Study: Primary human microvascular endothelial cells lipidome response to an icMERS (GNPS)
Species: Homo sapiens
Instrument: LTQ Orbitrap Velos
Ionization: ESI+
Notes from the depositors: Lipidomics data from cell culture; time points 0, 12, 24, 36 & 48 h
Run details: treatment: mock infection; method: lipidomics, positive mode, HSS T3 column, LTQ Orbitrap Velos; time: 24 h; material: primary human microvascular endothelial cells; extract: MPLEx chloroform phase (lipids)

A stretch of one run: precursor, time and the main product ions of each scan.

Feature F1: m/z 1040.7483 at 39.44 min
masses <- c(227.1481, 255.2002, 271.1788, 283.2126, 287.1623, 299.2252, 311.3094, 359.3260, 387.3647, 487.2296, 515.3857, 531.4958, 559.4725, 575.4536, 769.5803, 797.6791, 1022.9101, 1023.8629)
heights <- c(521, 999, 12, 50, 12, 23, 39, 20, 25, 27, 26, 26, 26, 15, 19, 14, 29, 175)

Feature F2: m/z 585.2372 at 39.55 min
masses <- c(211.1604, 339.9866, 529.4051, 538.4245, 565.9211, 567.4987, 568.2042)
heights <- c(280, 200, 14, 16, 11, 274, 999)

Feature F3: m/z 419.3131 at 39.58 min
masses <- c(123.1557, 127.0977, 141.0872, 149.0021, 167.0509, 181.1013, 261.0748, 265.3267, 275.0807, 279.2299, 289.2603, 293.1313, 307.2112, 359.3037, 363.1452, 383.4656, 401.3674, 402.3425)
heights <- c(17, 688, 74, 195, 17, 34, 99, 13, 999, 37, 86, 280, 29, 12, 61, 12, 198, 44)

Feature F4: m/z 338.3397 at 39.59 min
masses <- c(97.0810, 111.0948, 123.1470, 128.1125, 156.1183, 170.1867, 177.2137, 184.1859, 198.2391, 212.2466, 226.2304, 240.2687, 254.2952, 268.2810, 282.2878, 303.3300, 320.6670, 321.3472)
heights <- c(25, 30, 26, 25, 24, 33, 26, 32, 33, 45, 49, 51, 50, 43, 51, 486, 60, 999)

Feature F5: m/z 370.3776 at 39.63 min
masses <- c(113.1380, 141.9035, 203.2544, 282.2473, 296.2710, 298.3513, 300.2562, 314.3376, 315.1977, 324.3554, 325.3645, 326.3382, 328.3528, 340.3734, 342.3817, 352.3775, 353.3085, 355.1056)
heights <- c(16, 13, 16, 24, 16, 13, 48, 83, 16, 36, 65, 21, 22, 40, 132, 999, 122, 35)

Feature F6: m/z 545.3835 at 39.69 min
masses <- c(405.3540, 432.3863, 443.3090, 459.2672, 461.4142, 471.4106, 482.4251, 485.4287, 487.4691, 488.5959, 489.4203, 499.3716, 500.3248, 501.2375, 509.4893, 527.4039, 528.3904, 536.6537)
heights <- c(104, 70, 49, 73, 46, 149, 111, 47, 75, 89, 542, 135, 999, 94, 128, 997, 202, 55)

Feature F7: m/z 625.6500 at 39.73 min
masses <- c(203.2424, 269.2444, 312.3519, 313.3468, 314.3369, 339.3026, 340.3608, 341.4032, 501.4182, 503.4119, 519.3960, 567.6454, 569.3698, 570.4937, 607.5211, 608.5134)
heights <- c(12, 18, 553, 999, 510, 261, 21, 29, 31, 17, 33, 17, 55, 13, 107, 53)

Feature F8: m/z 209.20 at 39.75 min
masses <- c(113.1410, 135.1586, 139.1861, 140.0981, 149.0076, 149.9737, 151.1868, 163.1843, 167.0222, 182.2344, 187.8698, 191.1494)
heights <- c(23, 40, 92, 12, 999, 18, 52, 27, 601, 106, 10, 904)

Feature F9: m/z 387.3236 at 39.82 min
masses <- c(149.0953, 173.0735, 191.1902, 201.1213, 217.1606, 219.1052, 233.1499, 243.2607, 331.1668, 352.2815, 369.2913, 370.3940)
heights <- c(14, 97, 11, 999, 18, 95, 12, 34, 78, 15, 113, 32)

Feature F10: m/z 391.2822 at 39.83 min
masses <- c(71.1004, 113.0860, 123.1130, 137.1815, 148.9536, 163.2096, 167.0148, 191.2238, 205.2638, 233.1792, 261.1009, 279.1166, 307.2049, 317.2712, 333.3680, 335.2356, 363.1374, 373.3627)
heights <- c(157, 298, 18, 17, 999, 16, 180, 18, 24, 19, 147, 885, 19, 22, 22, 55, 43, 206)

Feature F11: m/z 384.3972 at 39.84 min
masses <- c(97.1005, 100.9707, 161.0660, 175.0091, 195.1479, 209.8648, 310.3093, 323.3294, 324.3601, 328.3557, 338.3766, 342.3727, 354.3762, 364.8886, 366.3715)
heights <- c(32, 18, 18, 18, 21, 19, 292, 999, 33, 143, 147, 68, 27, 21, 820)

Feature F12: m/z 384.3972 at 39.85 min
masses <- c(272.2884, 310.3603, 323.3372, 324.3111, 328.3625, 366.3818, 367.2929)
heights <- c(13, 31, 408, 22, 48, 999, 122)

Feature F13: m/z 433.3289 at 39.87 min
masses <- c(83.0972, 85.0939, 99.0687, 127.0970, 141.0809, 149.0791, 167.0693, 264.9828, 273.9340, 275.0916, 287.9035, 289.1012, 293.1180, 307.1647, 375.3440, 377.3409, 415.3551, 416.2921)
heights <- c(39, 649, 299, 999, 979, 104, 46, 16, 26, 920, 31, 732, 555, 443, 23, 48, 145, 27)

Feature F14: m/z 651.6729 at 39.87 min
masses <- c(91.0536, 93.0692, 95.0849, 117.0695, 119.0850, 131.0850, 159.1162, 184.0731, 326.3394, 437.1479, 457.2461, 483.1902, 493.2118, 511.2202, 539.2530, 549.2731, 595.3160, 605.3373)
heights <- c(18, 12, 23, 11, 14, 18, 13, 14, 12, 11, 12, 118, 69, 24, 999, 115, 489, 128)

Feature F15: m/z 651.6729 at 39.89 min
masses <- c(326.3678, 340.3720, 539.2902, 540.2845, 595.3528, 596.3563, 605.3832, 606.5038, 633.6628, 634.6052)
heights <- c(999, 24, 75, 15, 655, 132, 157, 23, 35, 12)

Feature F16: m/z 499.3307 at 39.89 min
masses <- c(331.1449, 387.2069, 443.2695, 499.3317)
heights <- c(14, 197, 999, 166)

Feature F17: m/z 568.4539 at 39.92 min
masses <- c(102.0907, 104.1064, 123.1164, 311.2932, 328.3199, 368.3508, 394.3664, 450.4290, 568.4547)
heights <- c(15, 12, 178, 97, 38, 999, 49, 12, 327)

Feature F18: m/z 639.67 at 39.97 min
masses <- c(314.3787, 326.3434, 353.3197, 399.2497, 411.1718, 527.3327, 551.4223, 565.5499, 579.7345, 581.5228, 582.6375, 583.3270, 584.3771, 593.6142, 597.6434, 621.5240, 622.5780, 623.6144)
heights <- c(416, 744, 172, 82, 88, 153, 107, 160, 92, 105, 161, 999, 193, 101, 70, 802, 283, 69)

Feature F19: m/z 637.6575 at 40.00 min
masses <- c(312.3197, 326.3719, 459.3089, 579.4667, 580.3556, 581.3398, 582.3175, 619.5766, 628.9486, 629.5820)
heights <- c(189, 999, 17, 16, 14, 203, 28, 35, 13, 11)

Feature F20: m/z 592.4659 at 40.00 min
masses <- c(104.1064, 124.9993, 184.0727, 592.4678)
heights <- c(999, 43, 226, 623)

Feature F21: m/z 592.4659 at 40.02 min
masses <- c(184.0835, 338.3164, 449.5179, 515.4924, 531.3787, 532.5255, 533.4053, 534.5076, 535.5885, 536.3897, 546.3976, 547.4185, 556.5703, 560.4448, 573.6560, 574.5392, 575.5004, 583.8959)
heights <- c(117, 74, 60, 152, 139, 218, 204, 75, 110, 375, 69, 72, 70, 65, 62, 999, 259, 97)

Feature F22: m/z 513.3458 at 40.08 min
masses <- c(345.1595, 401.2223, 457.2847, 513.3472)
heights <- c(15, 196, 999, 126)

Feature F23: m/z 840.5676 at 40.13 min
masses <- c(184.0553, 369.2089, 514.4133, 515.4606, 527.5378, 653.6235, 654.5789, 655.5535, 660.4379, 700.5556, 742.6627, 785.4323, 804.5751, 806.6381, 822.5886, 823.6310)
heights <- c(20, 12, 17, 10, 12, 34, 58, 999, 21, 14, 11, 41, 43, 121, 341, 13)

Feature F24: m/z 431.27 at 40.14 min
masses <- c(95.0852, 98.9835, 109.1007, 111.1165, 118.1221, 123.0797, 123.1166, 125.1322, 149.0230, 149.0591, 179.0705, 208.9532, 311.2933, 314.3406, 319.1443, 375.2065, 413.3397, 431.2690)
heights <- c(12, 30, 17, 13, 206, 14, 17, 15, 19, 19, 15, 12, 12, 271, 117, 999, 30, 274)

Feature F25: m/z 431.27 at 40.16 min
masses <- c(123.1550, 141.1852, 179.0796, 189.2081, 249.2468, 273.1921, 289.1880, 291.1431, 307.2102, 309.3224, 314.3699, 319.0233, 321.0251, 375.2261, 376.2132, 413.3986, 414.4118)
heights <- c(12, 14, 23, 13, 11, 29, 30, 12, 13, 21, 259, 12, 14, 999, 11, 137, 23)

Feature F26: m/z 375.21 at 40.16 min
masses <- c(95.0849, 97.1005, 109.1009, 121.0995, 123.0796, 123.1162, 135.0798, 137.1317, 149.0957, 151.0747, 151.1476, 161.0957, 165.1633, 189.1268, 263.0820, 319.1445, 357.3545, 375.2066)
heights <- c(7, 8, 15, 5, 10, 18, 16, 8, 9, 10, 8, 7, 6, 6, 70, 469, 6, 999)

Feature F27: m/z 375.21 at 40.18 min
masses <- c(135.0529, 137.1653, 149.0639, 151.1684, 165.2086, 175.1558, 189.1493, 207.1954, 231.1430, 249.2395, 263.1727, 293.1653, 302.3040, 317.3678, 319.1378, 320.1646, 357.1740, 358.2715)
heights <- c(32, 23, 20, 47, 33, 23, 51, 38, 19, 18, 44, 66, 22, 23, 999, 127, 136, 80)

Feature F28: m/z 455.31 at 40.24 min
masses <- c(203.2380, 217.0645, 245.1080, 287.0954, 315.2713, 325.2962, 329.1885, 367.1145, 385.3502, 395.3896, 399.2612, 413.3914, 419.4121, 423.4519, 427.4330, 436.4928, 437.4107, 438.3512)
heights <- c(99, 99, 265, 219, 205, 117, 285, 100, 127, 106, 378, 412, 128, 219, 131, 120, 999, 790)

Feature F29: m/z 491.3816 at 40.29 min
masses <- c(109.1273, 123.1357, 151.1640, 183.2106, 379.2858, 401.3954, 407.4761, 417.4062, 431.3267, 433.5141, 434.5143, 435.3699, 445.5468, 447.5251, 449.5492, 455.4451, 473.5313, 474.5103)
heights <- c(34, 35, 42, 27, 31, 23, 22, 31, 70, 152, 24, 108, 62, 27, 40, 80, 999, 66)

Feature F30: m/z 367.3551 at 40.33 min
masses <- c(123.1633, 151.0857, 167.1465, 185.0680, 213.2053, 227.2774, 255.2131, 269.2695, 283.2061, 293.3367, 297.2808, 309.3253, 311.2574, 325.2710, 331.3760, 335.2990, 349.3088, 350.2747)
heights <- c(51, 35, 34, 47, 37, 87, 118, 152, 125, 44, 106, 68, 254, 39, 114, 36, 999, 57)

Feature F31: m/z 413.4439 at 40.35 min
masses <- c(203.2111, 217.2027, 245.2594, 269.3254, 273.2906, 283.2138, 287.2288, 301.1332, 313.3067, 339.2883, 353.3918, 356.6509, 357.2963, 371.4063, 377.3660, 395.3748, 396.3903, 397.2346)
heights <- c(79, 75, 165, 55, 76, 106, 103, 288, 61, 71, 156, 53, 188, 55, 84, 999, 388, 49)

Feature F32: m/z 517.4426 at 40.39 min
masses <- c(251.2770, 363.3452, 364.4276, 405.3483, 406.4134, 445.4491, 461.3994, 499.5771, 500.5822, 502.4778, 503.5540)
heights <- c(22, 153, 18, 999, 95, 50, 19, 59, 12, 111, 16)

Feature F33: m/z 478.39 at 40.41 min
masses <- c(266.2836, 308.3501, 433.2773, 459.4918, 460.4193, 461.3822)
heights <- c(10, 12, 999, 13, 102, 46)

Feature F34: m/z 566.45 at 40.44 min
masses <- c(267.3255, 268.2514, 300.1093, 340.1341, 492.4891, 503.5807, 506.6562, 507.5925, 508.5236, 511.4967, 520.5693, 521.5499, 530.6345, 531.5496, 534.6648, 548.4623, 549.5466, 558.2283)
heights <- c(46, 49, 51, 50, 69, 125, 73, 106, 206, 73, 54, 72, 96, 137, 102, 999, 437, 63)

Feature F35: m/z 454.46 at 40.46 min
masses <- c(183.1174, 211.2282, 239.1910, 267.2348, 268.3200, 295.3358, 300.3536, 315.2415, 329.1593, 391.3678, 394.3576, 396.2813, 399.2396, 408.1969, 409.4435, 418.4320, 436.4481, 437.3882)
heights <- c(51, 44, 123, 121, 82, 42, 81, 66, 81, 41, 67, 40, 70, 45, 82, 61, 697, 999)

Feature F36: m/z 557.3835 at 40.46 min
masses <- c(95.0851, 109.0999, 123.0799, 123.1161, 137.0957, 239.0829, 295.1449, 317.6801, 333.1220, 363.1691, 371.1741, 389.1860, 427.2380, 445.2482, 477.1674, 483.2964, 489.9398, 501.3114)
heights <- c(23, 32, 40, 23, 29, 64, 55, 16, 49, 18, 24, 390, 57, 999, 18, 34, 16, 106)

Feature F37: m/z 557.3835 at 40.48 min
masses <- c(292.2677, 415.3440, 426.8059, 445.3857, 459.4112, 475.3964, 484.5244, 499.5873, 501.3807, 502.4045, 511.6190, 521.6702, 522.5692, 538.5681, 539.5635, 540.5150, 548.9220, 549.5534)
heights <- c(108, 13, 18, 75, 13, 40, 25, 28, 999, 31, 18, 17, 19, 32, 248, 265, 33, 15)

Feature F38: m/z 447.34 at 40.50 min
masses <- c(85.1070, 123.1163, 141.0268, 149.0952, 150.9790, 167.1434, 289.0785, 305.2153, 307.1540, 321.3431, 345.3504, 349.3955, 363.3106, 389.3908, 391.1499, 401.2541, 429.3836, 430.3241)
heights <- c(252, 48, 874, 109, 47, 46, 993, 80, 422, 62, 43, 78, 79, 142, 683, 46, 999, 78)

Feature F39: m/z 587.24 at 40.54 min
masses <- c(211.1739, 212.1294, 250.2354, 340.0056, 341.1116, 342.0729, 350.3177, 457.1451, 458.2615, 459.3814, 499.5135, 500.5725, 529.6130, 531.5536, 551.6259, 568.7869, 570.1127, 571.7161)
heights <- c(130, 39, 116, 29, 24, 72, 14, 15, 18, 15, 12, 15, 35, 28, 18, 97, 999, 12)

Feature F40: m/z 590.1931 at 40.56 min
masses <- c(251.2346, 309.3192, 505.5076, 529.4642, 530.5623, 531.5930, 532.5738, 533.4914, 534.3663, 545.4888, 553.4053, 554.5218, 555.5042, 560.6476, 571.5142, 572.6375, 573.5173, 578.7226)
heights <- c(99, 91, 71, 82, 408, 237, 247, 86, 68, 130, 84, 92, 93, 64, 563, 963, 999, 97)

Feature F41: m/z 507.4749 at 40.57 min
masses <- c(95.0849, 97.1006, 109.1007, 111.0799, 111.1163, 123.1164, 125.1319, 137.1320, 139.1112, 151.1476, 163.1476, 165.1632, 177.1632, 191.1785, 227.1999, 255.2310, 471.4551, 489.4647)
heights <- c(226, 196, 489, 122, 186, 360, 104, 215, 99, 289, 136, 103, 91, 101, 90, 92, 141, 999)

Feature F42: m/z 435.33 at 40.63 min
masses <- c(85.0887, 109.1225, 123.0755, 127.0976, 128.1108, 141.1181, 142.1021, 151.1597, 276.1745, 277.1338, 289.0242, 290.1832, 291.1747, 309.3589, 377.3833, 393.4814, 399.4824, 417.3491)
heights <- c(105, 86, 101, 171, 150, 188, 108, 84, 174, 168, 122, 220, 253, 143, 453, 78, 137, 999)

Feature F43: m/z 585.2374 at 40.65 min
masses <- c(211.2142, 339.9982, 565.4822, 566.8454, 568.1796)
heights <- c(228, 134, 20, 53, 999)

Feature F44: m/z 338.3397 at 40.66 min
masses <- c(125.1513, 128.0639, 135.1000, 137.1345, 142.1226, 149.1623, 156.1974, 177.2293, 184.2049, 191.2231, 198.2390, 212.1743, 226.1925, 233.2235, 254.2501, 282.3133, 303.3022, 321.2912)
heights <- c(17, 32, 20, 19, 26, 27, 17, 23, 29, 18, 33, 37, 47, 19, 61, 45, 511, 999)

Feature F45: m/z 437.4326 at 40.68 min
masses <- c(95.0993, 97.1340, 109.1076, 111.1149, 123.1152, 125.1177, 137.1093, 151.1436, 153.0954, 165.1592, 179.1571, 191.1805, 193.1915, 233.2530, 381.3098, 393.4101, 401.4289, 419.4177)
heights <- c(344, 266, 546, 348, 553, 417, 450, 938, 188, 417, 284, 227, 463, 209, 363, 188, 505, 999)

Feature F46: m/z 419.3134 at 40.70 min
masses <- c(85.1123, 99.1057, 113.1152, 127.0977, 141.1117, 149.0241, 181.1568, 261.1269, 275.1019, 289.1283, 293.1824, 307.2200, 321.2899, 335.3586, 361.4350, 363.2102, 401.4011, 402.3600)
heights <- c(173, 19, 60, 557, 65, 246, 50, 123, 999, 122, 218, 37, 25, 23, 19, 67, 250, 50)

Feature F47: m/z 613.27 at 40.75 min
masses <- c(239.2109, 281.0715, 298.2490, 327.3933, 358.1918, 501.3771, 517.5826, 537.6475, 550.6185, 553.2504, 554.5128, 555.4913, 557.4005, 577.6313, 594.7887, 595.6606, 596.4500, 601.8456)
heights <- c(88, 121, 88, 191, 105, 105, 82, 105, 94, 99, 133, 124, 343, 176, 212, 999, 728, 129)

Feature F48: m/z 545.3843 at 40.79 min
masses <- c(307.2117, 403.1877, 415.2551, 433.4777, 457.4787, 459.4473, 461.3900, 471.3708, 485.4151, 486.7318, 489.2888, 500.3564, 502.4821, 509.5164, 510.4977, 517.5153, 527.4314, 528.4504)
heights <- c(23, 35, 21, 59, 18, 44, 23, 110, 40, 20, 388, 999, 32, 62, 28, 28, 501, 55)

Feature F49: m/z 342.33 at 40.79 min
masses <- c(296.3297, 311.2931, 324.3616)
heights <- c(106, 999, 86)

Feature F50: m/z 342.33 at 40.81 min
masses <- c(240.2788, 268.1320, 282.3360, 286.2535, 311.3096, 312.0980, 324.3568, 325.3860)
heights <- c(25, 19, 39, 18, 999, 33, 265, 290)

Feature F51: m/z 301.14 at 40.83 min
masses <- c(97.1305, 135.1346, 175.0388, 179.1432, 186.9933, 190.0396, 195.0536, 199.1330, 217.2018, 231.1655, 241.1590, 243.2782, 244.1877, 255.2930, 265.1864, 282.3417, 283.2537, 284.3130)
heights <- c(125, 77, 120, 84, 169, 78, 104, 122, 204, 132, 182, 212, 108, 169, 101, 178, 999, 119)

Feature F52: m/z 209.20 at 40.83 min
masses <- c(100.1114, 139.1225, 149.0228, 182.1898, 209.2005)
heights <- c(25, 17, 15, 22, 999)

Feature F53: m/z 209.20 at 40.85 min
masses <- c(107.1474, 113.0883, 123.1437, 135.1583, 148.9968, 151.0674, 163.1750, 166.9721, 181.1783, 191.0385)
heights <- c(22, 25, 16, 45, 897, 33, 58, 540, 23, 999)

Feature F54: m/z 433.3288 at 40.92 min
masses <- c(83.1165, 85.1040, 99.0670, 127.0887, 141.1512, 148.9856, 167.0450, 273.7817, 275.0914, 286.9348, 287.7737, 289.0626, 293.1170, 307.1708, 320.9532, 335.2727, 377.2243, 415.3717)
heights <- c(15, 461, 194, 737, 777, 82, 19, 39, 916, 22, 21, 999, 177, 191, 15, 15, 19, 59)

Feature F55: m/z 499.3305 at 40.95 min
masses <- c(331.1440, 387.2067, 443.2692, 499.3314)
heights <- c(13, 184, 999, 160)

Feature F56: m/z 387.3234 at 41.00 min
masses <- c(135.0969, 149.1506, 173.1344, 187.1010, 191.1490, 201.1307, 217.1563, 219.1320, 243.1442, 275.2059, 331.2196, 352.4093, 369.3706, 370.3139)
heights <- c(15, 15, 100, 19, 12, 999, 44, 129, 106, 15, 109, 79, 83, 126)

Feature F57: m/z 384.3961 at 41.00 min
masses <- c(109.0607, 110.0028, 111.1159, 176.1729, 226.2200, 254.2439, 272.2932, 281.2671, 285.9703, 298.3086, 299.1609, 310.3093, 323.3298, 324.3605, 328.3557, 342.3722, 354.3675, 366.3714)
heights <- c(23, 20, 25, 22, 27, 27, 31, 24, 24, 33, 43, 368, 491, 123, 77, 66, 27, 999)

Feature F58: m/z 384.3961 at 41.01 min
masses <- c(299.2126, 310.3627, 323.3795, 366.4206, 367.3592)
heights <- c(13, 30, 181, 999, 135)

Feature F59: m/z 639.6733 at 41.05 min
masses <- c(269.2478, 314.3888, 326.3373, 363.2963, 365.2191, 369.0740, 377.3264, 493.1005, 527.0569, 565.4712, 576.5403, 581.5157, 583.3316, 584.4675, 593.6638, 604.5019, 621.6852, 622.5985)
heights <- c(79, 208, 143, 80, 49, 50, 55, 68, 88, 138, 80, 191, 999, 204, 61, 51, 474, 272)

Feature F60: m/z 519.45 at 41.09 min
masses <- c(251.2564, 363.4116, 364.3806, 365.3432, 405.3790, 406.3686, 407.3623, 408.4530, 413.3796, 447.4655, 461.5367, 463.2820, 474.4100, 483.4606, 501.5048, 502.4635, 503.4249, 504.4809)
heights <- c(33, 39, 106, 126, 119, 640, 999, 22, 39, 56, 24, 39, 21, 35, 332, 71, 29, 190)

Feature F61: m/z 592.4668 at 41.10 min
masses <- c(104.1064, 124.9993, 184.0727, 592.4680)
heights <- c(999, 37, 208, 603)

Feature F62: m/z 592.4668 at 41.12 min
masses <- c(184.0329, 308.3483, 324.3877, 373.3506, 480.4765, 515.3741, 531.3875, 532.5109, 533.3729, 534.4737, 536.2520, 547.4432, 556.5798, 557.4046, 560.5121, 573.5497, 574.4933, 575.4463)
heights <- c(197, 60, 48, 49, 51, 103, 177, 163, 122, 99, 375, 56, 49, 117, 48, 166, 999, 177)

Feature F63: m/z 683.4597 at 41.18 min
masses <- c(309.3009, 370.3827, 400.3617, 429.1510, 475.2889, 607.5397, 609.5208, 623.4691, 624.5168, 625.6022, 627.2902, 630.3613, 647.6169, 648.6972, 664.8915, 665.7117, 666.3269, 674.9182)
heights <- c(96, 404, 27, 45, 25, 46, 54, 63, 340, 45, 25, 27, 30, 38, 47, 394, 999, 34)

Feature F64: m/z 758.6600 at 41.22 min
masses <- c(184.1423, 208.0768, 281.0647, 503.0915, 504.1403, 551.7122, 573.6160, 617.6527, 646.4877, 660.4644, 671.7131, 699.6412, 700.6668, 713.5264, 714.6049, 723.6175, 740.7039, 741.7064)
heights <- c(999, 413, 258, 236, 198, 265, 827, 685, 231, 232, 191, 199, 246, 242, 201, 222, 854, 916)

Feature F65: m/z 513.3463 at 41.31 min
masses <- c(345.1604, 401.2222, 457.2845, 513.3469)
heights <- c(23, 235, 999, 138)

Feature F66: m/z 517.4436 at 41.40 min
masses <- c(251.2072, 363.3266, 405.3300, 406.3041, 445.4316, 502.4172)
heights <- c(15, 144, 999, 19, 40, 136)

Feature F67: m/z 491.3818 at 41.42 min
masses <- c(137.1479, 151.1388, 165.1826, 205.2255, 377.4415, 389.3998, 391.4214, 431.4830, 433.4194, 434.4431, 435.2861, 445.4697, 446.4625, 447.5050, 455.4682, 463.4954, 473.4606, 474.4273)
heights <- c(19, 33, 22, 19, 23, 21, 21, 104, 187, 46, 103, 55, 34, 35, 91, 34, 999, 87)

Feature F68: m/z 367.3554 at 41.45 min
masses <- c(97.1279, 111.1460, 137.1482, 181.2138, 199.1786, 213.2299, 227.2268, 241.1949, 269.2646, 283.3141, 293.3094, 297.3483, 311.1786, 312.1270, 331.3658, 339.2171, 349.3670, 350.4169)
heights <- c(31, 55, 24, 25, 45, 52, 74, 63, 135, 127, 26, 77, 203, 29, 118, 35, 999, 59)

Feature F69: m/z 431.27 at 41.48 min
masses <- c(118.1023, 125.1548, 314.3396, 375.2189, 413.3754)
heights <- c(22, 12, 102, 999, 48)

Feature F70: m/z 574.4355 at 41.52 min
masses <- c(337.2968, 364.2287, 420.4005, 461.4639, 462.3732, 476.4472, 487.4056, 490.5439, 517.5668, 518.3691, 519.5146, 529.3948, 538.6085, 539.4739, 540.3304, 555.6062, 556.4734, 557.4343)
heights <- c(41, 40, 178, 92, 68, 86, 305, 44, 156, 310, 47, 71, 71, 85, 77, 223, 999, 281)

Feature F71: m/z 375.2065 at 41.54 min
masses <- c(123.1568, 135.1607, 151.1239, 189.1375, 263.0840, 293.2517, 319.1879, 320.1840, 357.3423, 358.2836)
heights <- c(17, 18, 12, 20, 22, 20, 999, 103, 53, 15)

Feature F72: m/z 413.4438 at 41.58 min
masses <- c(217.1490, 245.1667, 255.1048, 269.3218, 273.3014, 283.2557, 287.3392, 301.2197, 302.2477, 326.3906, 353.4226, 355.3042, 356.4384, 357.3732, 366.3954, 367.3213, 395.3833, 396.4147)
heights <- c(117, 189, 111, 116, 83, 155, 134, 293, 104, 75, 168, 87, 102, 304, 601, 230, 999, 302)

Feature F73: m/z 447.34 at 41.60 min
masses <- c(85.1037, 99.1255, 137.0682, 141.0878, 149.1233, 163.1129, 167.1357, 289.1623, 307.1437, 321.2034, 349.3617, 363.4214, 389.4560, 391.1536, 401.4818, 429.3933, 430.2985, 431.0667)
heights <- c(310, 232, 47, 816, 146, 39, 97, 999, 614, 34, 46, 53, 96, 601, 33, 612, 98, 53)

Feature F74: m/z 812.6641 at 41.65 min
masses <- c(95.0849, 120.9657, 184.0728, 207.9975, 319.1447, 326.3407, 341.3035, 375.2067, 431.2692, 487.3314, 605.5482, 627.5312)
heights <- c(13, 29, 161, 162, 62, 953, 40, 999, 872, 253, 50, 93)
